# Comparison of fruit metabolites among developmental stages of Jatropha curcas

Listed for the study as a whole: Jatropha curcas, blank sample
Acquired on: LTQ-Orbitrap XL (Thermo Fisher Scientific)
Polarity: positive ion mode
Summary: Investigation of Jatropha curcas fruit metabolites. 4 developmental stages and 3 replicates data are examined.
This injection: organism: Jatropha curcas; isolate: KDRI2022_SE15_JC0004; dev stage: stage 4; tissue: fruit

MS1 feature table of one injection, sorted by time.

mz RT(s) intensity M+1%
266.123 314 3.9e4 -
563.934 314 3.9e4 84
159.006 314 3.6e4 -
146.165 316 9.8e4 -
578.597 316 7.3e4 65
262.050 316 5.3e4 -
102.090 316 4.7e4 -
220.003 316 4.3e4 -
409.272 316 3.4e4 -
829.393 318 2.7e5 61
429.241 318 1.9e5 27
321.219 318 1.5e5 -
848.371 318 9.9e4 112
171.053 318 5.9e4 -
189.053 318 5.9e4 -
821.406 318 4.7e4 -
293.188 318 3.3e4 -
647.237 320 1.7e5 37
258.900 320 1.6e5 -
201.089 320 1.1e5 -
209.105 320 9.2e4 -
287.162 320 7.0e4 -
335.199 320 6.8e4 -
320.866 320 6.7e4 -
174.938 320 5.7e4 -
228.909 320 4.8e4 -
338.850 320 4.4e4 -
662.733 320 3.3e4 -
174.887 322 3.1e5 -
214.841 322 2.8e5 -
364.791 322 2.6e5 -
196.869 322 2.5e5 -
448.753 322 2.1e5 -
298.802 322 1.8e5 -
280.830 322 1.8e5 -
616.676 322 1.6e5 -
426.823 322 1.5e5 -
342.861 322 1.5e5 -
206.879 322 4.2e4 -
108.949 322 4.0e4 -
335.014 322 4.0e4 -
428.821 322 3.7e4 -
245.115 322 3.6e4 -
890.352 322 3.4e4 -
464.727 324 3.7e5 -
548.688 324 2.9e5 -
632.650 324 2.5e5 -
382.764 324 1.9e5 -
532.714 324 1.7e5 -
716.611 324 1.7e5 -
550.686 324 1.5e5 -
466.725 324 1.5e5 -
700.637 324 1.5e5 -
784.599 324 1.4e5 -
634.648 324 1.4e5 -
718.609 324 1.3e5 -
800.573 324 1.3e5 -
884.535 324 1.2e5 -
868.561 324 1.1e5 -
802.571 324 1.0e5 -
886.533 324 1.0e5 -
706.645 324 8.3e4 -
1036.484 324 7.9e4 -
970.494 324 6.6e4 -
1054.456 324 6.4e4 -
952.523 324 6.2e4 -
756.613 324 5.4e4 -
664.664 324 4.6e4 -
762.669 325 1.5e5 -
510.784 325 1.5e5 -
678.707 325 1.4e5 -
594.746 325 1.3e5 -
764.666 325 7.8e4 -
596.743 325 6.3e4 -
813.636 325 5.3e4 -
446.793 325 4.3e4 -
729.674 325 4.1e4 -
939.579 325 3.9e4 81
840.575 325 3.9e4 -
322.223 325 3.8e4 -
946.566 327 3.4e5 38
913.572 327 2.1e5 76
744.649 327 1.9e5 -
846.630 327 1.3e5 -
989.547 327 1.1e5 70
930.592 327 1.1e5 -
821.623 327 1.0e5 -
661.687 327 1.0e5 61
737.661 327 9.6e4 62
906.584 327 9.5e4 -
866.600 327 9.4e4 -
736.662 327 9.3e4 -
820.624 327 9.2e4 -
822.622 327 8.9e4 -
950.560 327 8.4e4 -
782.639 327 8.4e4 -
530.754 327 8.3e4 -
848.628 327 8.1e4 -
1016.552 327 7.5e4 -
1014.554 327 7.4e4 -
680.705 327 7.0e4 -
1200.450 327 6.9e4 -
1034.524 327 6.9e4 -
1074.507 327 6.0e4 69
512.782 327 5.9e4 -
897.597 327 5.8e4 49
614.716 327 5.3e4 -
653.700 327 5.1e4 -
999.034 327 4.9e4 186
855.617 327 4.5e4 77
1198.452 327 4.5e4 -
914.074 327 4.4e4 -
1098.516 327 4.4e4 -
771.655 327 4.0e4 -
275.135 327 3.9e4 -
1100.513 327 3.6e4 -
1023.540 327 3.5e4 -
201.016 327 3.5e4 -
360.833 329 2.7e5 -
745.648 329 2.5e5 53
871.591 329 2.2e5 77
1030.528 329 2.0e5 44
786.630 329 1.9e5 -
955.552 329 1.8e5 87
997.534 329 1.6e5 73
870.592 329 1.3e5 -
702.668 329 1.3e5 -
1114.490 329 1.1e5 47
905.585 329 1.0e5 -
830.112 329 6.6e4 69
788.131 329 6.3e4 67
932.590 329 6.3e4 -
698.677 329 6.0e4 -
956.054 329 5.3e4 76
1073.508 329 4.8e4 -
988.548 329 4.8e4 -
746.150 329 4.7e4 66
915.073 329 4.4e4 -
1165.457 329 4.3e4 -
122.917 329 4.1e4 -
1284.412 329 4.1e4 -
1006.022 329 4.1e4 -
206.876 329 3.8e4 -
618.707 329 3.3e4 -
787.629 330 2.7e5 56
829.610 330 2.6e5 72
122.923 330 2.6e5 -
703.668 330 1.8e5 62
828.611 330 1.7e5 -
1039.514 330 1.1e5 86
920.560 330 1.1e5 -
1081.495 330 8.1e4 101
290.839 330 7.8e4 -
1123.476 330 7.3e4 92
1134.462 330 7.3e4 -
880.080 330 6.8e4 86
904.586 330 6.6e4 -
872.092 330 5.6e4 67
884.573 330 5.1e4 -
1208.437 330 4.5e4 -
712.156 330 4.4e4 -
998.035 330 4.3e4 -
1118.487 330 4.1e4 -
787.132 330 3.9e4 -
906.087 330 3.8e4 -
1088.482 330 3.7e4 -
290.862 330 3.5e4 -
290.831 330 3.5e4 -
1292.399 330 3.5e4 -
837.597 332 3.2e5 -
753.635 332 3.0e5 -
754.635 332 2.4e5 49
798.613 332 2.3e5 -
122.928 332 2.3e5 -
752.636 332 2.3e5 -
921.559 332 2.2e5 79
836.598 332 2.1e5 -
336.949 332 1.6e5 -
1132.462 332 1.5e5 -
881.577 332 1.3e5 -
1005.521 332 1.2e5 94
912.573 332 1.2e5 -
1130.464 332 1.2e5 62
797.615 332 1.2e5 -
1050.499 332 1.1e5 -
1089.482 332 1.0e5 80
660.688 332 1.0e5 -
1004.521 332 7.5e4 -
626.790 332 6.8e4 -
838.099 332 6.4e4 76
795.119 332 6.0e4 -
1300.386 332 5.7e4 -
1166.456 332 5.6e4 69
1174.443 332 5.5e4 -
923.060 332 5.3e4 -
964.042 332 5.2e4 83
922.060 332 5.0e4 -
1214.427 332 4.9e4 74
619.706 332 4.9e4 -
359.839 332 4.0e4 -
968.535 332 3.9e4 -
125.926 332 3.6e4 -
304.151 332 3.5e4 -
122.933 332 3.4e4 -
294.844 333 3.8e5 -
1046.502 333 3.2e5 47
462.767 333 3.0e5 -
838.596 333 2.9e5 -
882.575 333 2.4e5 -
714.651 333 2.3e5 -
630.690 333 2.3e5 -
669.674 333 1.7e5 48
378.805 333 1.5e5 -
668.675 333 1.3e5 -
168.930 333 1.2e5 -
206.891 333 1.1e5 -
1216.424 333 1.1e5 47
713.656 333 7.9e4 -
754.137 333 7.5e4 68
796.118 333 6.6e4 66
342.107 333 6.1e4 -
711.157 333 4.7e4 -
290.853 335 2.1e5 -
122.929 335 1.1e5 -
122.918 335 9.1e4 -
122.931 335 8.1e4 -
732.616 335 7.2e4 -
790.615 335 6.2e4 -
1051.486 335 5.5e4 -
534.722 335 5.4e4 -
122.932 335 5.0e4 -
122.934 335 4.6e4 -
884.545 336 3.6e5 -
886.543 336 3.3e5 -
968.506 336 2.9e5 -
970.505 336 2.7e5 -
630.676 336 2.4e5 45
629.677 336 2.2e5 -
684.631 336 2.0e5 -
210.882 336 1.9e5 -
1052.467 336 1.9e5 -
418.731 336 1.9e5 -
649.654 336 1.8e5 53
756.619 336 1.6e5 72
364.801 336 1.6e5 -
1054.466 336 1.6e5 -
713.639 336 1.5e5 -
448.763 336 1.5e5 -
290.841 336 1.4e5 -
126.921 336 1.4e5 -
840.580 336 1.3e5 -
532.724 336 1.3e5 -
280.840 336 1.3e5 -
616.686 336 1.2e5 -
206.891 336 1.2e5 -
924.542 336 1.2e5 -
799.599 336 1.2e5 31
468.733 336 1.2e5 -
290.856 336 1.2e5 -
636.655 336 1.2e5 -
841.579 336 1.2e5 -
925.541 336 1.2e5 -
196.878 336 1.1e5 -
384.771 336 1.1e5 -
972.504 336 1.1e5 -
1138.428 336 1.1e5 -
602.668 336 1.1e5 -
691.634 336 1.0e5 -
672.657 336 1.0e5 -
700.647 336 1.0e5 -
733.616 336 1.0e5 -
715.637 336 9.8e4 -
883.560 336 9.3e4 -
838.538 336 8.8e4 -
420.729 336 8.8e4 -
1136.429 336 8.5e4 -
734.614 336 7.8e4 -
157.063 336 7.7e4 -
690.636 336 7.6e4 -
594.704 336 7.3e4 -
784.609 336 7.2e4 -
967.522 336 7.1e4 -
258.858 336 7.0e4 -
640.668 336 6.6e4 -
775.595 336 5.8e4 -
592.678 336 5.4e4 -
450.761 336 5.2e4 -
952.532 336 5.2e4 -
216.848 336 5.0e4 -
622.689 336 4.5e4 -
294.850 336 3.6e4 -
432.747 338 2.9e5 -
722.587 338 2.9e5 -
806.549 338 2.7e5 -
516.708 338 2.3e5 -
890.511 338 2.3e5 -
808.547 338 2.1e5 -
675.640 338 2.0e5 -
554.664 338 1.9e5 -
892.508 338 1.9e5 -
724.585 338 1.6e5 -
638.626 338 1.5e5 -
600.670 338 1.5e5 -
648.655 338 1.4e5 -
206.882 338 1.3e5 -
720.616 338 1.2e5 -
518.706 338 1.2e5 -
590.679 338 1.2e5 -
552.694 338 1.1e5 -
434.745 338 1.1e5 -
640.624 338 1.1e5 -
470.703 338 1.1e5 -
686.629 338 1.0e5 -
342.819 338 9.0e4 -
556.662 338 8.9e4 -
300.810 338 7.0e4 -
122.930 338 7.0e4 -
1140.428 338 5.1e4 -
348.785 339 3.2e5 -
123.594 339 3.1e5 -
246.182 339 1.7e5 -
175.119 339 1.2e5 -
350.783 339 8.3e4 -
274.140 339 8.3e4 -
446.762 341 8.2e4 -
312.827 341 7.5e4 -
606.636 341 4.7e4 -
286.785 343 2.9e5 -
179.982 343 2.1e5 -
181.962 343 1.6e5 -
217.938 343 1.3e5 -
221.024 343 1.0e5 -
244.998 343 7.7e4 -
309.821 343 6.9e4 -
116.891 343 6.9e4 -
268.103 343 6.5e4 -
198.922 343 5.0e4 -
306.059 343 4.2e4 -
1142.661 343 3.7e4 -
130.008 343 3.6e4 -
201.993 345 2.7e5 -
344.905 345 2.6e5 -
147.076 345 2.5e5 -
399.090 345 2.3e5 -
306.950 345 2.0e5 -
332.980 345 1.9e5 -
354.959 345 1.6e5 -
142.027 345 1.6e5 -
340.803 345 1.6e5 -
399.145 345 1.1e5 -
198.124 345 9.9e4 -
206.869 345 8.5e4 -
304.150 345 8.0e4 -
438.780 345 7.0e4 -
468.913 345 6.8e4 -
342.801 345 5.1e4 -
178.977 345 4.5e4 -
304.845 345 3.8e4 -
235.174 345 3.8e4 -
209.957 347 2.7e5 -
302.847 347 2.4e5 -
341.030 347 2.2e5 -
298.993 347 1.6e5 -
829.393 347 1.4e5 83
188.067 347 1.4e5 -
361.933 347 1.4e5 -
332.822 347 1.3e5 -
150.076 347 1.2e5 -
280.868 347 1.1e5 -
277.139 347 1.0e5 -
323.978 347 8.8e4 -
286.957 347 8.0e4 -
308.001 347 7.3e4 -
170.056 347 7.1e4 -
481.822 347 6.6e4 -
416.801 347 5.3e4 -
305.134 347 4.4e4 -
365.004 347 4.2e4 -
172.153 347 3.7e4 -
460.931 347 3.4e4 -
897.361 347 3.3e4 -
345.889 349 2.3e5 -
307.934 349 2.0e5 -
156.042 349 1.8e5 -
272.873 349 1.7e5 -
168.913 349 1.5e5 -
181.071 349 1.5e5 -
187.126 349 1.4e5 -
172.001 349 1.3e5 -
294.866 349 1.3e5 -
252.144 349 1.3e5 -
337.908 349 1.1e5 -
164.092 349 7.5e4 -
408.806 349 5.9e4 -
193.998 349 5.8e4 -
243.026 349 4.9e4 -
235.185 349 3.7e4 -
386.826 349 3.5e4 -
878.382 349 3.3e4 -
320.965 350 2.0e5 -
